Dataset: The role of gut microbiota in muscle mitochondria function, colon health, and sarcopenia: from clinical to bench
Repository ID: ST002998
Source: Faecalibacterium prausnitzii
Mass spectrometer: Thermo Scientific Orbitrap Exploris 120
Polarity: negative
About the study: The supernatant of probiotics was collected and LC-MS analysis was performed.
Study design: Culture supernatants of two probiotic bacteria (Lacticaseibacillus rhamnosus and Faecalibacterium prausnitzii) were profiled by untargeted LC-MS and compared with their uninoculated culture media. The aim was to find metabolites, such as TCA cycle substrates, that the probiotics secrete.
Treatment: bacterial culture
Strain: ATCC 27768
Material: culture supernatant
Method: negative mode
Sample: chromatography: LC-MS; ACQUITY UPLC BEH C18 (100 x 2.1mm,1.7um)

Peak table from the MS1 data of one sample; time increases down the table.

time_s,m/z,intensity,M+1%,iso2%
220,153.0,2.0e5,-,-
220,490.2,1.9e5,-,-
220,301.1,1.6e5,-,-
220,547.3,1.5e5,-,-
220,396.7,1.5e5,-,-
220,518.2,1.4e5,-,-
221,143.0,2.6e6,-,-
221,211.1,2.0e6,-,-
221,699.3,1.6e6,30,-
221,275.1,1.6e6,19,-
221,439.2,1.4e6,23,-
221,484.2,1.3e6,27,-
221,403.2,1.3e6,20,-
221,102.0,1.1e6,-,-
221,550.3,1.1e6,22,-
221,285.1,9.8e5,-,-
221,213.0,9.2e5,-,-
221,548.1,9.1e5,-,-
221,308.1,8.9e5,-,-
221,257.1,7.6e5,-,-
221,203.1,6.6e5,-,-
221,447.2,5.0e5,-,-
221,521.2,5.0e5,36,-
221,137.0,4.8e5,-,-
221,281.1,4.6e5,-,-
221,498.2,4.6e5,-,-
221,75.2,4.6e5,-,-
221,95.0,4.5e5,-,-
221,429.2,4.2e5,-,-
221,382.2,3.4e5,-,-
221,186.0,3.2e5,-,-
221,499.2,3.2e5,-,-
221,268.1,2.5e5,-,-
221,590.3,2.4e5,-,-
221,72.0,2.3e5,-,-
221,322.1,2.3e5,-,-
221,578.3,2.3e5,-,-
221,207.0,2.3e5,-,-
221,662.3,2.1e5,-,-
221,836.1,2.1e5,-,-
221,749.3,2.0e5,-,-
221,140.0,2.0e5,-,-
221,71.2,1.9e5,-,-
221,110.1,1.9e5,-,-
221,274.1,1.5e5,-,-
221,373.2,2.4e6,-,-
221,302.1,2.0e6,-,-
221,279.1,1.4e6,32,-
221,419.7,1.1e6,19,-
221,248.0,9.4e5,-,-
221,227.1,9.3e5,-,-
221,840.4,7.8e5,45,-
221,337.1,7.3e5,-,-
221,995.5,6.9e5,60,-
221,465.2,5.9e5,-,-
221,420.2,5.9e5,-,-
221,305.1,5.6e5,-,-
221,201.1,5.5e5,-,-
221,504.2,5.2e5,-,-
221,580.3,5.0e5,-,-
221,264.1,4.4e5,-,-
221,582.3,4.3e5,-,-
221,492.2,4.0e5,-,-
221,426.7,3.8e5,-,-
221,488.2,3.8e5,-,-
221,656.3,3.6e5,-,-
221,497.2,3.5e5,-,-
221,497.7,3.4e5,-,-
221,93.0,3.4e5,-,-
221,311.0,3.2e5,-,-
221,136.1,2.8e5,-,-
221,600.3,2.5e5,-,-
221,736.3,2.5e5,-,-
221,425.7,2.4e5,-,-
221,868.4,2.3e5,-,-
221,535.2,2.0e5,-,-
221,832.4,1.8e5,-,-
221,711.4,1.7e5,-,-
221,478.2,1.5e5,-,-
222,421.2,2.8e6,20,-
222,595.3,2.1e6,35,7
222,176.1,1.5e6,-,-
222,230.1,1.1e6,-,-
222,262.1,7.6e5,-,-
222,413.2,7.4e5,-,-
222,289.1,7.4e5,-,-
222,688.3,6.3e5,38,20
222,309.1,6.1e5,-,-
222,396.2,5.9e5,-,-
222,542.2,4.7e5,-,-
222,330.1,4.6e5,-,-
222,409.2,2.9e5,-,-
222,313.1,2.9e5,-,-
222,442.2,2.8e5,-,-
222,297.6,2.4e5,-,-
222,517.8,2.3e5,-,-
222,687.3,1.8e5,-,-
222,206.1,1.6e5,-,-
222,867.9,1.3e5,-,-
223,355.2,1.7e6,-,-
223,853.4,1.3e6,43,12
223,316.5,8.8e5,-,-
223,297.1,7.2e5,33,-
223,440.7,5.0e5,-,-
223,252.1,5.0e5,-,-
223,426.2,3.7e5,-,-
223,364.1,2.5e5,-,-
223,882.4,2.4e5,57,-
223,122.1,2.4e5,-,-
223,670.3,2.1e5,-,-
223,166.0,2.0e5,-,-
223,811.4,2.8e6,43,11
223,405.7,1.7e6,-,-
223,427.2,1.3e6,-,-
223,235.0,7.1e5,-,-
223,576.2,5.9e5,-,-
223,495.7,5.6e5,-,-
223,659.3,5.1e5,-,-
223,442.7,3.9e5,-,-
223,539.7,2.8e5,-,-
223,224.0,2.6e5,-,-
223,326.2,2.0e5,-,-
223,1033.0,1.8e5,-,-
223,1033.5,1.8e5,-,-
223,886.5,1.6e5,-,-
223,833.4,1.5e5,-,-
224,470.2,2.2e6,-,-
224,611.1,1.3e6,22,-
224,566.3,5.6e5,34,-
224,365.1,5.1e5,-,-
224,418.7,4.2e5,-,-
224,171.1,3.4e5,-,-
224,169.0,3.4e5,-,-
224,648.9,3.4e5,-,-
224,923.6,3.0e5,56,-
224,414.2,2.7e5,-,-
224,205.0,2.1e5,-,-
224,1080.5,1.8e5,70,-
224,741.4,1.8e5,-,-
224,622.8,1.4e5,-,-
224,623.3,1.3e5,-,-
225,143.0,2.2e6,-,-
225,523.3,1.3e6,-,-
225,204.1,7.0e5,-,-
225,648.4,5.3e5,33,-
225,371.2,3.9e5,-,-
225,375.1,3.6e5,-,-
225,430.2,3.5e5,-,-
225,510.2,3.0e5,-,-
225,888.4,2.2e5,-,-
225,360.6,2.7e6,-,-
225,444.2,1.4e6,-,-
225,568.2,9.4e5,-,-
225,361.1,8.8e5,-,-
225,443.7,6.5e5,24,-
225,345.2,6.3e5,-,-
225,315.2,5.3e5,-,-
225,385.2,4.5e5,-,-
225,501.3,4.0e5,-,-
225,771.4,4.0e5,-,-
225,199.0,3.1e5,-,-
225,545.3,2.8e5,55,-
225,397.1,2.5e5,-,-
225,379.0,2.4e5,-,-
225,621.3,2.3e5,-,-
225,673.3,2.1e5,-,-
225,536.2,2.0e5,-,-
225,646.3,1.8e5,-,-
225,90.0,1.7e5,-,-
225,689.8,1.7e5,-,-
225,531.2,1.4e5,-,-
225,564.2,1.3e5,-,-
226,439.2,1.9e6,35,-
226,588.1,1.6e6,31,-
226,234.1,7.1e5,-,-
226,554.2,4.2e5,35,-
226,285.1,3.2e5,-,-
226,536.7,1.5e5,-,-
226,721.3,1.3e5,-,-
227,550.2,1.8e6,27,-
227,121.0,1.6e6,-,-
227,202.0,7.9e5,-,-
227,419.2,7.0e5,-,-
227,481.1,4.1e5,-,-
227,170.0,4.0e5,-,-
227,248.0,3.7e5,-,-
227,215.1,2.6e6,-,-
227,415.1,2.5e6,14,-
227,355.1,1.7e6,-,-
227,611.3,9.7e5,-,-
227,657.3,9.6e5,-,-
227,363.1,8.1e5,-,-
227,374.1,7.2e5,-,-
227,527.1,5.8e5,47,-
227,256.6,5.1e5,-,-
227,484.2,4.9e5,-,-
227,446.2,3.2e5,-,-
227,699.3,2.5e5,-,-
227,647.2,2.2e5,-,-
228,626.3,2.8e6,33,-
228,115.0,2.4e6,-,-
228,97.0,1.5e6,-,-
228,514.3,1.4e6,-,-
228,299.1,1.3e6,-,-
228,305.0,1.2e6,-,-
228,142.0,7.7e5,-,-
228,262.6,4.7e5,-,-
228,305.5,3.0e5,-,-
228,656.3,2.5e5,-,-
228,652.3,2.3e5,-,-
228,406.6,1.7e5,-,-
229,358.1,2.6e6,-,-
229,639.8,2.6e6,31,-
229,640.3,2.1e6,-,-
229,496.2,1.5e6,24,-
229,384.1,1.2e6,-,-
229,598.2,5.9e5,-,-
229,267.1,4.3e5,-,-
229,734.9,4.2e5,-,-
229,940.3,2.6e5,-,-
229,992.4,2.0e5,-,-
229,284.1,2.8e6,-,-
229,129.0,2.5e6,-,-
229,516.2,2.3e6,26,-
229,628.3,1.1e6,38,-
229,423.1,9.4e5,-,-
229,273.1,7.4e5,-,-
229,1017.5,7.3e5,29,-
229,1017.0,7.2e5,69,-
229,389.2,7.0e5,-,-
229,572.3,6.9e5,-,-
229,483.1,5.9e5,-,-
229,187.1,3.7e5,-,-
229,924.0,3.3e5,-,-
229,765.2,3.3e5,-,-
229,149.0,2.8e5,-,-
230,275.1,1.8e6,-,-
230,727.3,1.5e6,30,-
230,263.1,1.5e6,-,-
230,302.1,1.3e6,-,-
230,526.8,1.2e6,-,-
230,119.0,1.1e6,-,-
230,540.2,1.0e6,-,-
230,484.3,9.2e5,-,-
230,297.1,9.2e5,-,-
230,173.1,8.3e5,-,-
230,343.1,7.6e5,-,-
230,216.1,6.9e5,-,-
230,83.0,6.4e5,-,-
230,87.0,6.0e5,-,-
230,323.1,5.7e5,-,-
230,456.2,4.8e5,-,-
230,823.4,4.5e5,-,-
230,85.0,4.0e5,-,-
230,549.2,3.2e5,-,-
230,125.0,3.0e5,-,-
230,479.2,2.5e5,-,-
231,281.1,1.5e6,-,-
231,287.6,1.4e6,-,-
231,569.2,1.3e6,-,-
231,417.2,1.2e6,-,-
231,515.2,1.1e6,-,-
231,510.1,1.0e6,-,-
231,387.2,9.8e5,-,-
231,744.3,8.0e5,50,-
231,276.1,7.9e5,31,-
231,645.3,6.3e5,-,-
231,669.3,6.3e5,35,-
231,856.4,5.9e5,52,-
231,348.1,5.2e5,-,-
231,615.3,4.3e5,-,-
231,429.1,3.9e5,-,-
231,835.4,3.5e5,-,-
231,417.7,3.3e5,-,-
231,700.3,2.2e5,-,-
231,535.2,2.1e5,-,-
231,487.2,2.9e6,-,-
231,264.1,2.7e6,-,-
231,376.1,1.2e6,36,-
231,217.0,1.1e6,-,-
231,272.1,8.9e5,-,-
231,501.2,8.9e5,-,-
231,260.1,8.2e5,-,-
231,303.1,7.7e5,-,-
231,524.3,6.9e5,-,-
231,504.2,5.5e5,-,-
231,291.1,4.8e5,-,-
231,219.1,4.5e5,-,-
231,650.3,4.4e5,-,-
231,856.9,4.4e5,-,-
231,498.3,4.1e5,-,-
231,280.1,3.9e5,-,-
231,494.2,3.2e5,-,-
231,649.3,3.1e5,-,-
231,601.2,3.0e5,-,-
231,696.3,3.0e5,-,-
231,365.1,2.4e5,-,-
231,442.2,2.0e5,-,-
231,448.2,1.9e5,-,-
232,288.1,2.9e6,14,-
232,204.0,2.7e6,-,-
232,329.1,2.0e6,17,29
232,199.1,2.0e6,-,-
232,186.0,1.7e6,-,-
232,148.0,1.5e6,-,-
232,168.0,1.5e6,-,-
232,502.2,1.4e6,-,-
232,362.1,1.4e6,-,-
232,429.2,1.1e6,-,-
232,345.1,9.6e5,-,-
232,634.8,7.9e5,-,-
232,321.1,7.2e5,-,-
232,190.0,6.7e5,-,-
232,286.1,6.0e5,-,-
232,76.1,5.5e5,-,-
232,478.2,4.9e5,-,-
232,266.1,4.8e5,-,-
232,635.3,4.7e5,-,-
232,714.3,4.2e5,71,-
232,278.1,4.0e5,-,-
232,544.2,3.5e5,-,-
232,456.5,3.3e5,-,-
232,458.2,3.3e5,-,-
232,512.2,3.0e5,-,-
232,633.1,2.2e5,-,-
232,508.2,1.9e5,-,-
233,415.1,2.3e6,-,-
233,418.1,2.1e6,41,-
233,355.1,2.1e6,-,-
233,201.1,2.0e6,-,-
233,393.2,1.4e6,-,-
233,225.1,3.9e5,-,-
233,713.8,3.7e5,-,-
233,625.3,2.5e5,-,-
233,464.2,2.1e5,-,-
233,271.1,1.8e5,-,-
233,318.1,1.8e6,-,-
233,443.2,1.8e6,-,-
233,765.3,7.8e5,-,-
233,768.3,5.5e5,29,-
233,792.3,5.4e5,-,-
233,399.2,4.5e5,-,-
233,825.4,3.7e5,-,-
234,589.2,2.4e6,-,-
234,290.1,1.6e6,-,-
234,71.0,1.2e6,-,-
234,543.2,8.6e5,-,-
234,354.1,7.2e5,-,-
234,383.7,7.1e5,-,-
234,967.5,6.7e5,55,-
234,517.2,5.8e5,-,-
234,513.2,4.5e5,-,-
234,237.0,4.4e5,-,-
234,309.0,3.9e5,-,-
234,841.4,3.3e5,-,-
234,701.3,2.9e5,-,-
234,660.3,2.4e5,-,-
234,548.2,1.4e5,-,-
235,384.1,2.2e6,26,-
235,460.2,1.9e6,19,-
235,224.1,1.4e6,-,-
235,570.2,1.2e6,29,-
235,287.1,1.1e6,-,-
235,743.2,9.4e5,-,-
235,503.2,8.4e5,-,-
235,279.6,8.1e5,-,-
235,865.4,7.3e5,-,-
235,735.8,6.7e5,35,-
235,192.0,6.6e5,-,-
235,620.2,6.5e5,-,-
235,838.3,6.2e5,-,-
235,736.3,5.5e5,-,-
235,655.3,5.3e5,-,-
235,573.2,4.2e5,-,-
235,639.2,3.6e5,-,-
235,299.0,3.4e5,-,-
235,172.0,3.0e5,-,-
235,763.3,2.9e5,-,-
235,284.6,2.5e5,-,-
235,299.1,2.4e5,-,-
235,694.3,2.2e5,-,-
235,663.3,2.7e6,32,13
235,663.8,1.9e6,27,-
235,457.2,1.6e6,-,-
235,373.1,1.5e6,-,-
235,145.0,1.4e6,-,-
235,336.0,1.0e6,-,-
235,968.0,6.3e5,-,-
235,688.2,5.2e5,-,-
235,528.2,2.9e5,-,-
235,359.7,1.9e5,-,-
235,300.1,1.7e5,-,-
235,525.3,1.4e5,-,-
235,375.7,1.3e5,-,-
235,507.2,1.3e5,-,-
236,646.3,2.7e6,28,7
236,452.2,2.1e6,19,-
236,452.7,1.2e6,-,-
236,322.6,8.5e5,-,-
236,729.3,7.2e5,-,-
